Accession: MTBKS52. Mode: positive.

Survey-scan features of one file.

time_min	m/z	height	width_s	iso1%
17.29	526.535	7.1e1	4	-
17.29	672.638	6.1e1	5	-
17.29	553.551	5.6e1	5	-
17.29	631.589	4.7e1	10	-
17.29	556.584	3.9e1	4	-
17.29	147.932	2.8e1	9	-
17.29	466.441	2.5e1	5	-
17.29	273.166	1.5e1	4	-
17.30	129.988	4.5e1	32	-
17.30	518.466	4.3e1	12	-
17.30	716.690	4.1e1	7	-
17.30	575.410	3.4e1	5	-
17.30	484.477	3.3e1	4	-
17.30	327.255	1.8e1	4	-
17.30	1042.802	1.5e1	4	-
17.31	487.361	7.2e1	10	-
17.31	355.280	4.8e1	24	-
17.31	523.503	4.5e1	5	-
17.31	506.467	4.4e1	4	-
17.31	511.489	3.7e1	6	-
17.31	558.485	3.7e1	5	-
17.31	710.663	2.8e1	8	-
17.31	470.467	2.5e1	5	-
17.31	495.465	2.4e1	5	-
17.31	726.688	2.3e1	4	-
17.31	1006.767	1.8e1	7	-
17.31	136.021	1.6e1	3	-
17.32	535.494	4.1e1	4	-
17.32	741.861	3.5e1	3	-
17.32	629.567	3.3e1	9	-
17.32	467.428	1.6e1	7	-
17.33	633.609	6.7e1	4	-
17.33	545.484	3.6e1	6	-
17.33	877.844	2.7e1	5	-
17.33	438.396	1.8e1	7	-
17.33	598.812	1.7e1	4	-
17.33	656.600	6.0e1	4	-
17.33	651.651	5.7e1	6	-
17.33	549.512	5.6e1	8	-
17.33	537.513	5.2e1	8	-
17.33	694.487	4.5e1	5	-
17.33	677.675	4.2e1	3	-
17.33	528.536	3.4e1	3	-
17.33	705.705	3.3e1	5	-
17.33	703.688	3.2e1	6	-
17.33	682.616	2.9e1	7	-
17.33	500.514	2.6e1	12	-
17.33	750.752	1.7e1	5	-
17.33	407.332	1.7e1	6	-
17.34	609.608	7.2e1	16	-
17.34	741.869	2.7e1	4	-
17.34	516.457	2.4e1	6	-
17.34	313.237	1.9e1	4	-
17.34	1013.841	1.5e1	5	-
17.35	597.611	5.2e1	13	-
17.35	544.475	4.2e1	7	-
17.35	401.937	3.8e1	6	-
17.35	571.475	3.0e1	4	-
17.35	707.699	2.7e1	6	-
17.35	641.585	2.7e1	3	-
17.35	464.430	2.5e1	5	-
17.35	735.760	2.4e1	3	-
17.35	761.774	1.4e1	5	-
17.36	623.629	5.8e1	6	-
17.36	496.484	5.0e1	6	-
17.36	555.566	4.3e1	6	-
17.36	689.673	3.9e1	5	-
17.36	712.671	2.9e1	4	-
17.36	521.477	2.9e1	5	-
17.36	701.676	2.4e1	6	-
17.36	1006.751	2.1e1	4	-
17.36	695.486	1.7e1	3	-
17.37	652.666	7.1e1	12	-
17.37	658.618	6.4e1	2	-
17.37	692.695	6.1e1	6	-
17.37	523.493	4.4e1	6	-
17.37	691.704	3.4e1	6	-
17.37	326.877	2.5e1	9	-
17.37	750.508	1.8e1	5	72
17.37	227.958	1.5e1	5	-
17.38	560.517	6.9e1	6	-
17.38	678.681	6.5e1	19	-
17.38	605.582	6.2e1	8	-
17.38	647.622	6.0e1	18	-
17.38	603.557	5.4e1	12	-
17.38	589.537	4.9e1	7	-
17.38	730.715	4.2e1	6	-
17.38	482.452	4.0e1	3	-
17.38	545.474	3.9e1	6	-
17.38	514.524	3.5e1	9	-
17.38	758.731	2.5e1	5	-
17.38	472.487	2.2e1	5	-
17.39	614.560	6.9e1	15	-
17.39	595.592	6.8e1	24	-
17.39	553.545	6.0e1	4	-
17.39	838.831	4.8e1	8	-
17.39	535.507	4.5e1	7	-
17.39	480.445	3.7e1	10	-
17.39	509.486	3.5e1	6	-
17.39	484.487	3.3e1	11	-
17.39	720.734	3.1e1	6	-
17.39	468.460	2.5e1	7	-
17.39	357.264	2.3e1	4	-
17.39	569.454	2.2e1	4	-
17.39	865.616	1.8e1	4	-
17.39	112.112	1.5e1	5	-
17.39	532.471	5.6e1	17	-
17.39	563.526	5.5e1	5	-
17.39	518.462	4.3e1	5	-
17.39	706.718	3.8e1	3	-
17.39	683.611	2.8e1	6	-
17.39	107.969	1.4e1	3	-
17.40	688.670	7.2e1	8	-
17.40	575.520	5.6e1	4	-
17.40	617.575	5.3e1	17	-
17.40	561.506	4.9e1	9	-
17.40	625.638	4.7e1	6	-
17.40	511.502	3.7e1	5	-
17.40	673.889	3.1e1	7	-
17.40	486.499	3.0e1	10	-
17.40	733.725	2.2e1	3	-
17.40	517.449	1.8e1	5	-
17.40	369.297	1.8e1	4	-
17.41	656.618	4.9e1	7	-
17.41	684.637	4.7e1	5	-
17.41	527.539	3.8e1	4	-
17.41	605.907	3.4e1	6	-
17.42	621.603	6.7e1	6	-
17.42	399.310	6.0e1	4	-
17.42	663.652	5.6e1	7	-
17.42	413.270	5.4e1	6	-
17.42	506.471	4.4e1	5	-
17.42	685.640	3.6e1	11	-
17.42	679.684	3.5e1	4	-
17.42	493.460	2.2e1	7	-
17.42	530.832	2.2e1	6	-
17.42	450.401	1.8e1	4	-
17.43	623.618	7.0e1	4	-
17.43	531.413	6.2e1	5	-
17.43	689.663	4.5e1	3	-
17.43	422.343	4.0e1	7	-
17.43	523.502	4.0e1	5	-
17.43	504.449	3.1e1	11	-
17.43	740.686	2.5e1	13	-
17.44	498.905	6.7e1	3	-
17.44	637.643	6.5e1	11	-
17.44	764.519	2.1e1	2	-
17.44	1006.731	1.8e1	4	-
17.44	217.103	1.5e1	3	-
17.44	672.636	7.0e1	22	-
17.44	567.554	6.7e1	5	-
17.44	146.983	4.3e1	3	-
17.44	693.695	3.2e1	4	-
17.44	938.772	2.1e1	3	-
17.44	729.702	1.7e1	6	-
17.45	661.645	5.9e1	18	-
17.45	611.613	5.9e1	6	-
17.45	546.492	5.7e1	4	-
17.45	586.535	4.5e1	4	-
17.45	518.469	4.2e1	18	-
17.45	573.496	4.0e1	4	-
17.45	712.679	3.2e1	4	-
17.45	605.896	3.0e1	5	-
17.45	493.468	2.1e1	8	-
17.45	304.974	1.9e1	5	-
17.46	534.501	7.2e1	24	-
17.46	581.574	7.0e1	13	-
17.46	551.525	6.3e1	12	-
17.46	656.603	5.5e1	10	-
17.46	589.548	4.9e1	6	-
17.46	659.631	4.4e1	8	-
17.46	714.687	4.2e1	10	-
17.46	686.447	3.7e1	3	-
17.46	653.661	3.5e1	7	-
17.46	974.793	3.0e1	4	-
17.46	470.463	2.6e1	4	-
17.46	530.832	2.2e1	6	-
17.47	563.533	5.9e1	9	-
17.47	496.481	5.6e1	16	-
17.47	642.590	5.5e1	14	-
17.47	687.646	3.2e1	10	-
17.47	517.435	2.2e1	7	-
17.47	483.477	1.9e1	4	-
17.48	567.569	5.5e1	5	-
17.48	680.679	5.2e1	10	65
17.48	700.675	5.1e1	3	-
17.48	677.668	5.0e1	8	-
17.48	717.686	3.2e1	5	-
17.48	1074.749	2.1e1	10	-
17.49	637.633	6.7e1	7	-
17.49	532.484	5.4e1	6	-
17.49	549.509	5.2e1	5	-
17.49	556.561	5.1e1	4	-
17.49	484.478	4.4e1	4	-
17.49	720.719	3.7e1	7	-
17.49	585.505	2.9e1	4	-
17.49	355.275	2.6e1	8	-
17.49	1110.764	1.9e1	4	-
17.50	553.549	5.9e1	5	-
17.50	692.699	5.8e1	6	-
17.50	716.699	4.4e1	11	-
17.50	675.651	4.0e1	5	-
17.50	974.813	3.6e1	6	-
17.50	514.530	3.4e1	10	-
17.50	454.432	2.1e1	5	-
17.50	796.780	1.7e1	4	-
17.50	236.966	1.7e1	4	-
17.50	600.536	6.7e1	6	-
17.50	686.650	5.2e1	5	-
17.50	406.328	4.6e1	13	-
17.50	689.674	3.8e1	9	-
17.50	671.608	3.4e1	6	-
17.50	217.097	1.3e1	5	-
17.51	635.624	6.8e1	16	-
17.51	686.661	6.4e1	10	-
17.51	587.522	4.2e1	7	-
17.51	714.671	3.6e1	5	-
17.51	497.478	2.7e1	8	-
17.51	149.930	1.7e1	9	-
17.52	634.873	7.1e1	24	-
17.52	508.485	6.2e1	20	-
17.52	702.682	5.8e1	21	-
17.52	583.597	5.0e1	4	-
17.52	573.513	4.4e1	4	-
17.52	498.499	4.3e1	5	-
17.52	494.460	3.7e1	3	-
17.52	523.507	3.4e1	6	-
17.52	673.900	2.9e1	5	-
17.52	147.940	2.5e1	6	-
17.52	186.147	1.8e1	3	-
17.52	477.421	1.4e1	4	-
17.53	623.630	5.8e1	6	-
17.53	549.514	5.2e1	11	-
17.53	631.590	5.0e1	8	-
17.53	700.664	5.0e1	7	61
17.53	653.675	3.8e1	3	-
17.53	598.627	3.7e1	10	-
17.53	513.516	3.4e1	7	-
17.53	469.392	2.8e1	4	-
17.53	703.839	1.7e1	5	-
17.53	217.104	1.6e1	6	-
17.54	597.611	5.2e1	3	-
17.54	575.526	5.0e1	6	-
17.54	484.489	3.6e1	4	-
17.54	399.308	3.3e1	4	-
17.54	728.705	3.2e1	6	-
17.54	529.439	2.3e1	4	-
17.54	426.380	2.1e1	3	-
17.55	688.660	7.0e1	8	49
17.55	666.676	5.9e1	7	-
17.55	421.330	5.2e1	4	-
17.55	469.933	4.7e1	5	-
17.55	626.546	4.0e1	6	-
17.55	712.665	3.6e1	7	-
17.55	586.523	5.4e1	8	-
17.55	704.696	5.4e1	14	-
17.55	537.518	4.2e1	5	-
17.55	528.543	3.6e1	12	-
17.55	718.698	3.3e1	4	61
17.55	570.485	3.3e1	4	-
17.55	685.630	2.3e1	3	-
17.55	712.676	2.3e1	3	-
17.55	556.462	2.2e1	10	-
17.55	454.441	2.1e1	5	-
17.55	505.450	1.9e1	5	-
17.55	567.431	1.8e1	5	-
17.55	441.329	1.8e1	4	-
17.55	768.744	1.5e1	4	-
17.56	560.511	6.6e1	24	57
17.56	688.669	6.0e1	16	-
17.56	565.540	5.8e1	5	-
17.56	577.545	5.6e1	10	-
17.56	558.497	4.7e1	7	-
17.56	492.448	3.4e1	5	-
17.56	507.451	2.8e1	4	-
17.56	497.497	2.6e1	5	-
17.56	462.405	1.5e1	5	-
17.57	520.483	5.9e1	7	-
17.57	581.585	5.9e1	7	-
17.57	619.587	5.7e1	7	-
17.57	637.645	5.3e1	9	-
17.57	665.657	3.9e1	4	-
17.57	746.743	2.2e1	4	-
17.58	532.483	4.4e1	6	-
17.58	657.611	3.5e1	5	-
17.58	326.877	3.0e1	11	-
17.58	519.464	2.9e1	3	-
17.58	476.420	2.4e1	5	-
17.59	625.633	4.1e1	5	-
17.59	677.663	3.4e1	3	-
17.59	583.603	3.3e1	4	-
17.60	401.937	4.6e1	19	-
17.60	663.667	4.1e1	3	-
17.60	542.547	2.8e1	4	-
17.60	341.261	1.8e1	8	-
17.60	102.086	1.7e1	4	-
17.61	524.514	6.7e1	6	-
17.61	171.181	4.5e1	2	-
17.61	605.896	4.5e1	13	-
17.61	406.324	3.8e1	5	-
17.61	186.146	2.8e1	7	-
17.61	588.544	6.0e1	4	-
17.61	539.527	4.8e1	7	-
17.61	102.128	4.6e1	5	-
17.61	559.485	4.2e1	11	-
17.61	651.667	3.6e1	5	-
17.61	595.488	2.1e1	5	-
17.62	421.328	3.7e1	4	-
17.62	509.475	2.9e1	9	-
17.62	399.304	2.6e1	6	-
17.62	499.488	1.8e1	5	-
17.63	544.495	3.1e1	7	-
17.63	624.851	2.1e1	4	-
17.63	803.779	1.7e1	6	-
17.63	1075.750	1.7e1	5	-
17.64	691.687	3.0e1	6	-
17.64	1210.705	3.0e1	7	-
17.64	1346.703	2.1e1	4	-
17.64	294.940	1.8e1	3	-
17.64	462.842	1.5e1	7	-
17.65	938.764	4.6e1	13	-
17.65	520.490	4.0e1	6	-
17.65	537.908	4.0e1	25	-
17.65	447.901	3.1e1	10	-
17.65	507.460	2.3e1	6	-
17.65	499.898	2.0e1	7	-
17.65	516.433	1.7e1	6	-
17.65	672.846	1.7e1	6	-
17.66	607.596	6.2e1	6	-
17.66	809.868	5.2e1	3	-
17.66	673.884	5.0e1	11	-
17.66	512.522	4.1e1	5	-
17.66	1382.727	4.1e1	11	-
17.66	1142.724	3.3e1	6	-
17.66	638.652	7.2e1	14	-
17.66	588.535	6.7e1	3	-
17.66	1314.737	4.7e1	7	37
17.66	870.778	4.1e1	6	-
17.66	631.594	3.7e1	5	-
17.66	716.683	3.5e1	7	-
17.66	1074.739	3.4e1	9	-
17.66	719.707	2.8e1	3	-
17.66	786.818	2.7e1	4	-
17.66	1353.757	2.2e1	6	-
17.66	748.750	1.9e1	4	-
17.66	636.896	1.4e1	5	-
17.67	581.570	6.1e1	6	-
17.67	1246.749	5.8e1	6	-
17.67	639.645	3.9e1	4	-
17.67	1006.759	3.8e1	9	-
17.67	537.517	3.4e1	3	-
17.67	1285.766	1.9e1	6	-
17.67	446.882	1.9e1	4	-
17.68	584.588	5.1e1	5	-
17.68	741.877	5.1e1	12	-
17.68	558.489	3.1e1	5	-
17.68	495.464	2.4e1	10	-
17.68	742.707	2.3e1	7	-
17.68	490.444	2.2e1	4	-
17.68	663.456	2.0e1	3	-
17.69	579.563	6.4e1	8	-
17.69	649.642	5.9e1	11	-
17.69	600.546	5.5e1	11	-
17.69	506.464	4.3e1	20	-
17.69	1013.816	3.7e1	3	-
17.69	1217.789	3.3e1	5	-
17.69	945.822	3.3e1	5	-
17.69	1111.803	2.7e1	4	-
17.69	478.434	2.1e1	5	-
17.69	1127.801	2.0e1	6	-
17.69	854.815	1.9e1	5	-
17.69	471.334	1.9e1	3	-
17.70	524.521	6.7e1	5	-
17.70	666.682	6.2e1	6	-
17.70	703.862	3.4e1	5	-
17.70	668.584	2.6e1	3	-
17.70	450.397	1.6e1	8	-
17.71	734.778	5.6e1	9	-
17.71	603.558	4.9e1	12	-
17.71	575.528	4.5e1	8	-
17.71	523.498	3.5e1	9	-
17.71	545.474	2.5e1	5	-
17.71	681.702	1.9e1	5	-
17.71	650.844	1.9e1	6	-
17.72	677.663	4.7e1	9	-
17.72	684.646	4.7e1	5	58
17.72	665.676	4.3e1	11	-
17.72	741.863	4.3e1	8	-
17.72	691.692	3.7e1	5	-
17.72	570.592	3.7e1	5	-
17.72	870.766	3.7e1	5	-
17.72	653.666	3.3e1	11	-
17.72	701.662	3.0e1	7	-
17.72	484.486	2.8e1	6	-
17.72	599.514	2.6e1	5	-
17.72	407.321	1.4e1	4	-
17.72	567.568	5.7e1	7	-
17.72	589.545	5.1e1	4	-
17.72	537.507	4.1e1	6	-
17.72	556.575	3.9e1	6	-
